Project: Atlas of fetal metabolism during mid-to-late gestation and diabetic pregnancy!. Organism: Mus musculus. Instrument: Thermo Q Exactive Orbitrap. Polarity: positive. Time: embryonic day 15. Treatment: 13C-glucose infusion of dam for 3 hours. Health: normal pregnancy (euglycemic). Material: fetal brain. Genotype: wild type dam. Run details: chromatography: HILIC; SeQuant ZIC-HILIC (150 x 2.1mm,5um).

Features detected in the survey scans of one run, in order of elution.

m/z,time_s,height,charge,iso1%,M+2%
100.0246,980,4.0e3,-,-,-
299.3047,980,3.9e3,-,-,-
311.9440,984,9.8e3,-,-,-
379.8987,984,4.7e3,-,-,-
447.3456,984,4.5e3,-,-,-
347.9649,984,4.1e3,-,-,-
390.0117,984,3.9e3,-,-,-
286.2005,984,3.9e3,-,-,-
212.0614,987,4.8e4,-,-,-
141.0507,987,3.8e4,1,14,-
198.0006,987,3.7e4,-,-,-
171.1721,987,6.1e3,-,-,-
118.0723,987,5.8e3,-,-,-
203.9933,987,4.4e3,-,-,-
197.0086,991,8.9e3,-,-,-
239.9635,991,6.7e3,-,-,-
155.9899,991,5.6e3,-,-,-
259.9621,991,4.3e3,-,-,-
471.8819,991,4.0e3,-,-,-
351.9364,994,4.2e4,1,14,-
251.9775,994,2.5e4,-,-,-
378.8995,994,2.2e4,-,-,-
290.0338,994,9.6e3,-,-,-
403.9367,994,7.6e3,-,-,-
156.0024,994,7.0e3,-,-,-
257.1519,998,2.8e4,-,-,-
277.9567,998,1.3e4,-,-,-
347.9805,998,7.4e3,-,-,-
261.9454,998,4.7e3,-,-,-
304.9360,998,4.5e3,-,-,-
251.9927,998,4.0e3,-,-,-
250.9936,1001,3.4e4,-,-,-
157.0283,1001,1.0e4,-,-,-
212.0778,1001,1.0e4,-,-,-
198.0164,1001,4.5e3,-,-,-
143.0700,1001,4.1e3,-,-,-
127.0753,1001,3.8e3,-,-,-
233.9671,1005,1.7e4,-,-,-
212.0651,1005,1.4e4,-,-,-
216.0476,1005,1.1e4,-,-,-
199.9796,1005,7.5e3,-,-,-
419.9140,1005,5.8e3,-,-,-
239.9317,1005,5.3e3,-,-,-
171.9926,1005,4.8e3,-,-,-
299.9556,1005,4.7e3,-,-,-
331.0012,1005,4.1e3,-,-,-
297.9593,1008,3.4e4,-,-,-
174.0007,1008,1.8e4,-,-,-
284.1960,1008,1.6e4,-,-,-
437.8977,1008,6.8e3,-,-,-
212.0690,1008,6.0e3,-,-,-
190.1436,1008,5.1e3,-,-,-
171.0537,1008,4.7e3,-,-,-
150.0264,1008,4.2e3,-,-,-
174.0131,1008,4.1e3,-,-,-
143.0394,1012,1.6e5,-,-,-
245.0194,1012,5.2e3,-,-,-
161.0498,1012,4.3e3,-,-,-
112.0758,1012,4.1e3,-,-,-
572.8250,1012,3.8e3,-,-,-
538.8381,1015,6.8e3,-,-,-
450.0091,1015,5.7e3,-,-,-
462.8816,1015,3.8e3,-,-,-
197.0166,1018,7.3e4,-,-,-
173.0166,1018,1.8e4,-,-,-
294.0244,1018,9.1e3,-,-,-
247.9822,1018,8.2e3,-,-,-
375.9018,1018,4.8e3,-,-,-
204.1594,1018,4.3e3,-,-,-
394.1882,1018,4.2e3,-,-,-
96.9576,1022,1.1e4,-,-,-
260.9969,1022,4.8e3,-,-,-
249.1954,1022,3.8e3,-,-,-
274.9432,1025,1.7e4,-,-,-
222.9651,1025,5.7e3,-,-,-
253.1468,1025,5.2e3,-,-,-
212.0696,1028,9.7e3,-,-,-
102.0132,1028,7.5e3,-,-,-
321.9122,1028,6.4e3,-,-,-
223.9855,1028,4.5e3,-,-,-
160.1078,1028,3.9e3,-,-,-
162.0703,1032,1.6e4,-,-,-
144.0427,1032,7.8e3,-,-,-
316.9903,1032,4.8e3,-,-,-
187.1074,1032,4.6e3,-,-,-
91.0542,1032,4.2e3,-,-,-
259.9621,1032,4.1e3,-,-,-
128.0817,1032,3.9e3,-,-,-
360.9013,1032,3.8e3,-,-,-
273.9593,1035,5.1e4,-,-,-
199.9956,1035,1.1e4,-,-,-
195.9824,1039,2.8e4,-,-,-
212.0575,1039,1.8e4,-,-,-
212.0520,1039,1.4e4,-,-,-
202.0682,1039,1.2e4,-,-,-
178.9683,1039,8.6e3,-,-,-
167.0465,1039,5.2e3,-,-,-
92.0709,1039,4.5e3,-,-,-
162.9287,1042,3.1e4,-,-,-
374.9023,1042,3.0e4,-,-,-
418.8920,1042,2.6e4,1,23,-
196.9665,1042,9.4e3,-,-,-
536.8617,1042,7.9e3,-,-,-
215.9730,1042,7.2e3,-,-,-
118.0724,1042,6.6e3,-,-,-
356.0048,1042,5.4e3,-,-,-
138.0703,1042,4.4e3,-,-,-
150.0264,1042,4.1e3,-,-,-
331.0012,1042,4.1e3,-,-,-
221.0736,1042,4.0e3,-,-,-
384.2198,1042,4.0e3,-,-,-
120.9723,1046,4.1e4,1,12,-
219.9824,1046,3.4e4,-,-,-
126.0525,1046,1.6e4,-,-,-
422.8632,1046,1.5e4,-,-,-
300.9220,1046,1.2e4,-,-,-
384.9042,1046,9.2e3,-,-,-
359.9211,1046,8.1e3,-,-,-
268.1031,1046,4.1e3,-,-,-
340.0278,1046,4.0e3,-,-,-
110.0715,1046,3.9e3,-,-,-
104.0591,1046,3.6e3,-,-,-
212.0138,1049,5.2e4,-,-,-
203.9554,1049,2.8e4,-,-,-
212.1796,1049,2.6e4,-,-,-
458.8846,1049,7.8e3,-,-,-
240.9180,1049,5.8e3,-,-,-
95.0399,1049,5.7e3,-,-,-
286.2005,1049,4.4e3,-,-,-
299.3047,1049,4.0e3,-,-,-
212.1274,1052,4.5e4,-,-,-
438.8390,1052,9.1e3,-,-,-
218.8950,1052,7.9e3,-,-,-
299.9554,1052,4.2e3,-,-,-
220.1325,1052,4.1e3,-,-,-
118.0906,1052,4.1e3,-,-,-
122.9698,1056,5.5e3,-,-,-
244.9020,1056,4.9e3,-,-,-
261.9453,1056,4.9e3,-,-,-
135.0803,1056,4.5e3,-,-,-
188.0268,1056,4.4e3,-,-,-
300.8962,1056,4.0e3,-,-,-
200.9504,1056,3.9e3,-,-,-
378.8735,1059,1.1e4,-,-,-
462.8565,1059,6.9e3,-,-,-
139.0291,1059,6.6e3,-,-,-
103.0869,1059,4.0e3,-,-,-
168.9457,1063,2.2e5,-,-,-
218.9481,1063,2.6e4,-,-,-
257.1495,1063,2.1e4,-,-,-
222.9458,1063,6.7e3,-,-,-
522.8220,1063,4.6e3,-,-,-
246.9225,1063,4.6e3,-,-,-
134.0809,1063,4.6e3,-,-,-
260.9114,1063,4.1e3,-,-,-
205.1179,1063,3.9e3,-,-,-
256.0583,1066,3.6e4,-,-,-
296.9252,1066,2.8e4,-,-,-
340.9147,1066,2.4e4,-,-,-
406.8863,1066,1.8e4,-,-,-
362.8967,1066,1.8e4,-,-,-
136.9496,1066,1.6e4,-,-,-
524.8559,1066,1.0e4,-,-,-
262.9373,1066,9.1e3,-,-,-
198.9613,1066,6.0e3,-,-,-
146.9253,1066,5.7e3,-,-,-
266.9140,1066,5.7e3,-,-,-
544.8032,1066,5.2e3,-,-,-
186.0451,1066,4.9e3,-,-,-
284.8665,1066,4.6e3,-,-,-
186.9437,1070,7.5e4,1,11,15
202.9213,1070,6.7e4,-,-,-
296.0506,1070,1.4e4,-,-,-
528.8277,1070,8.5e3,-,-,-
173.1166,1070,6.7e3,-,-,-
264.9329,1070,5.6e3,-,-,-
310.9116,1070,3.8e3,-,-,-
226.9359,1073,5.8e4,1,14,13
268.8926,1073,4.3e4,-,-,-
212.0588,1073,3.9e4,-,-,-
164.9297,1073,3.5e4,-,-,-
186.9115,1073,1.5e4,-,-,-
340.0403,1073,1.2e4,-,-,-
328.9093,1073,1.1e4,-,-,-
306.9275,1073,9.1e3,-,-,-
384.8785,1073,6.5e3,-,-,-
490.8686,1073,6.4e3,-,-,-
608.8380,1073,6.2e3,-,-,-
122.0600,1073,6.1e3,-,-,-
266.9217,1073,4.0e3,-,-,-
292.9074,1076,3.9e4,1,14,14
206.9430,1076,3.5e4,-,-,-
180.9636,1076,2.7e4,-,-,-
308.8849,1076,2.1e4,-,-,-
226.9038,1076,1.6e4,-,-,-
212.1335,1076,1.2e4,-,-,-
362.0220,1076,1.2e4,-,-,-
284.9193,1076,1.0e4,-,-,-
402.0144,1076,9.5e3,-,-,-
212.1384,1076,9.1e3,-,-,-
306.9012,1076,8.8e3,-,-,-
204.9223,1076,6.9e3,-,-,-
168.0435,1076,6.8e3,-,-,-
450.8499,1076,6.6e3,-,-,-
424.0221,1076,6.2e3,-,-,-
396.8737,1076,6.2e3,-,-,-
512.8504,1076,5.2e3,-,-,-
144.1381,1076,4.2e3,-,-,-
154.0860,1076,3.6e3,-,-,-
484.8940,1080,3.7e4,-,-,-
358.8788,1080,2.6e4,-,-,-
398.8715,1080,2.1e4,-,-,-
250.9324,1080,2.1e4,-,-,-
464.8432,1080,1.8e4,-,-,-
530.8136,1080,1.3e4,-,-,-
374.8561,1080,1.2e4,-,-,-
266.8963,1080,1.0e4,-,-,-
414.8485,1080,1.0e4,-,-,-
480.8194,1080,6.5e3,-,-,-
312.9062,1083,2.1e4,-,-,-
378.8782,1083,1.8e4,-,-,-
356.8962,1083,1.6e4,-,-,-
570.8082,1083,8.6e3,-,-,-
440.8758,1083,7.2e3,-,-,-
118.1001,1083,6.9e3,-,-,-
118.0907,1083,4.8e3,-,-,-
196.1175,1083,4.8e3,-,-,-
158.1649,1086,2.2e5,1,10,-
444.8494,1086,1.2e4,-,-,-
286.9274,1086,1.1e4,-,-,-
506.8493,1086,7.9e3,-,-,-
484.8420,1086,6.4e3,-,-,-
590.8318,1086,5.6e3,-,-,-
622.3559,1090,9.4e3,-,-,-
528.8539,1090,7.8e3,-,-,-
633.3473,1090,7.8e3,-,-,-
812.3026,1090,7.0e3,-,-,-
128.9463,1090,6.8e3,-,-,-
658.7713,1090,5.9e3,-,-,-
89.1077,1094,1.9e5,1,5,-
632.8457,1094,1.2e5,1,10,-
716.8277,1094,1.1e5,1,12,-
548.8637,1094,1.0e5,1,8,-
486.8634,1094,8.5e4,-,-,-
424.8632,1094,7.3e4,-,-,-
464.8815,1094,7.0e4,-,-,-
380.8735,1094,7.0e4,-,-,-
570.8455,1094,6.9e4,-,-,-
446.8451,1094,6.3e4,-,-,-
674.8368,1094,5.4e4,-,-,-
758.8189,1094,5.0e4,1,12,-
663.8460,1094,4.7e4,-,-,-
705.8368,1094,4.6e4,-,-,-
968.7749,1094,4.4e4,1,18,-
621.8549,1094,4.0e4,-,-,-
685.8276,1094,3.8e4,-,-,-
738.8096,1094,3.8e4,-,-,-
842.8013,1094,3.8e4,-,-,-
676.8096,1094,3.6e4,-,-,-
778.8281,1094,3.6e4,-,-,-
128.9919,1094,3.5e4,-,-,-
643.8367,1094,3.5e4,-,-,-
822.7916,1094,3.4e4,-,-,-
926.7837,1094,3.2e4,-,-,-
769.8099,1094,3.2e4,-,-,-
590.8544,1094,3.2e4,-,-,-
508.8456,1094,3.1e4,-,-,-
906.7742,1094,3.0e4,-,-,-
592.8270,1094,2.9e4,-,-,-
853.7919,1094,2.8e4,-,-,-
552.8093,1094,2.7e4,-,-,-
789.8191,1094,2.6e4,-,-,-
811.8009,1094,2.5e4,-,-,-
698.7918,1094,2.4e4,-,-,-
895.7834,1094,2.4e4,-,-,-
128.9687,1094,2.3e4,-,-,-
937.7751,1094,2.3e4,-,-,-
601.8456,1094,2.3e4,-,-,-
873.8018,1094,2.3e4,-,-,-
579.8637,1094,2.2e4,-,-,-
696.8186,1094,2.1e4,-,-,-
862.8108,1094,1.9e4,-,-,-
831.8107,1094,1.9e4,-,-,-
216.0659,1094,1.6e4,-,-,-
559.8548,1094,1.6e4,-,-,-
143.9845,1094,1.6e4,-,-,-
169.0034,1094,1.5e4,-,-,-
780.8005,1094,1.5e4,-,-,-
760.7917,1094,1.4e4,-,-,-
990.7557,1094,1.4e4,-,-,-
915.7929,1094,1.3e4,-,-,-
782.7739,1094,1.3e4,-,-,-
801.3116,1094,1.2e4,2,107,-
168.9380,1094,1.1e4,-,-,-
168.9697,1094,1.1e4,-,-,-
957.7846,1094,1.0e4,-,-,-
948.7628,1094,1.0e4,-,-,-
759.3204,1094,1.0e4,2,60,-
843.3029,1094,9.7e3,-,-,-
928.7551,1094,9.4e3,-,-,-
665.8186,1094,9.2e3,-,-,-
707.8090,1094,9.0e3,-,-,-
664.3473,1094,9.0e3,-,-,-
885.2938,1094,8.8e3,2,134,-
706.3378,1094,8.8e3,-,-,-
748.3293,1094,8.2e3,-,-,-
791.7918,1094,8.0e3,-,-,-
844.7723,1094,7.7e3,-,-,-
927.2861,1094,7.3e3,-,-,-
728.3195,1094,6.9e3,-,-,-
896.2839,1094,6.0e3,-,-,-
70.3158,1094,5.3e3,-,-,-
136.0755,1094,5.2e3,-,-,-
380.8992,1097,1.8e5,1,5,3
526.8818,1097,1.5e5,1,6,5
340.8809,1097,1.5e5,1,4,-
358.9174,1097,1.3e5,-,-,-
402.8813,1097,1.1e5,1,5,-
800.8101,1097,9.2e4,1,13,-
884.7924,1097,7.2e4,1,17,-
252.9276,1097,6.3e4,-,-,-
610.8639,1097,6.2e4,-,-,-
654.8276,1097,5.8e4,1,10,-
694.8458,1097,5.4e4,1,11,-
72.0814,1097,4.4e4,-,-,-
142.0053,1097,4.2e4,-,-,-
442.8995,1097,4.1e4,-,-,-
747.8281,1097,3.3e4,-,-,-
727.8188,1097,3.2e4,-,-,-
208.9381,1097,3.1e4,-,-,-
105.0425,1097,3.0e4,-,-,-
228.9505,1097,2.4e4,-,-,-
486.8377,1097,2.3e4,-,-,-
614.8103,1097,2.2e4,-,-,-
128.9157,1097,1.9e4,-,-,-
128.9484,1097,1.9e4,-,-,-
530.8296,1097,1.8e4,-,-,-
212.0329,1097,1.7e4,-,-,-
612.8362,1097,1.6e4,-,-,-
946.7934,1097,1.5e4,-,-,-
979.7660,1097,1.5e4,-,-,-
864.7819,1097,1.5e4,-,-,-
405.1984,1097,1.2e4,-,-,-
166.9746,1097,1.1e4,-,-,-
168.9215,1097,1.1e4,-,-,-
875.7733,1097,1.1e4,-,-,-
636.7921,1097,1.1e4,-,-,-
717.3299,1097,1.0e4,2,129,-
675.3386,1097,1.0e4,-,-,-
720.7737,1097,9.3e3,-,-,-
104.0085,1097,8.7e3,-,-,-
168.9528,1097,8.4e3,-,-,-
118.0056,1097,7.7e3,-,-,-
537.8727,1097,6.6e3,-,-,-
447.3455,1097,5.9e3,-,-,-
220.1771,1097,5.0e3,-,-,-
219.0985,1097,4.6e3,-,-,-
274.9353,1100,2.1e5,1,4,-
212.9353,1100,8.1e4,-,-,-
140.9712,1100,6.3e4,-,-,-
147.9978,1100,2.3e4,-,-,-
184.9609,1100,1.8e4,-,-,-
257.0988,1100,1.4e4,-,-,-
165.0118,1100,1.2e4,-,-,-
724.8143,1104,2.2e4,-,-,-
128.9370,1104,1.9e4,-,-,-
808.7958,1104,1.9e4,-,-,-
766.8054,1104,1.9e4,-,-,-
640.8323,1104,1.9e4,-,-,-
682.8234,1104,1.8e4,-,-,-
713.8235,1104,1.5e4,-,-,-
671.8313,1104,1.5e4,-,-,-
850.7878,1104,1.5e4,-,-,-
934.7701,1104,1.4e4,-,-,-
892.7790,1104,1.3e4,-,-,-
735.8046,1104,1.3e4,-,-,-
629.8415,1104,1.2e4,-,-,-
777.7962,1104,1.2e4,-,-,-
861.7793,1104,1.1e4,-,-,-
819.7868,1104,1.1e4,-,-,-
903.7697,1104,1.1e4,-,-,-
651.8231,1104,9.2e3,-,-,-
732.8014,1107,3.7e4,-,-,-
648.8195,1107,3.3e4,-,-,-
564.8374,1107,3.1e4,-,-,-
418.8554,1107,2.6e4,-,-,-
396.8472,1107,2.3e4,-,-,-
502.8368,1107,2.2e4,-,-,-
626.8377,1107,2.0e4,-,-,-
462.8190,1107,1.8e4,-,-,-
710.8194,1107,1.7e4,-,-,-
586.8194,1107,1.5e4,-,-,-
147.1683,1107,4.9e3,-,-,-
250.8910,1111,1.8e5,-,-,-
312.8910,1111,1.0e5,-,-,-
334.8729,1111,7.9e4,-,-,-
290.8833,1111,7.7e4,-,-,-
396.8732,1111,5.5e4,-,-,-
542.8555,1111,4.8e4,-,-,-
290.9093,1111,4.2e4,-,-,-
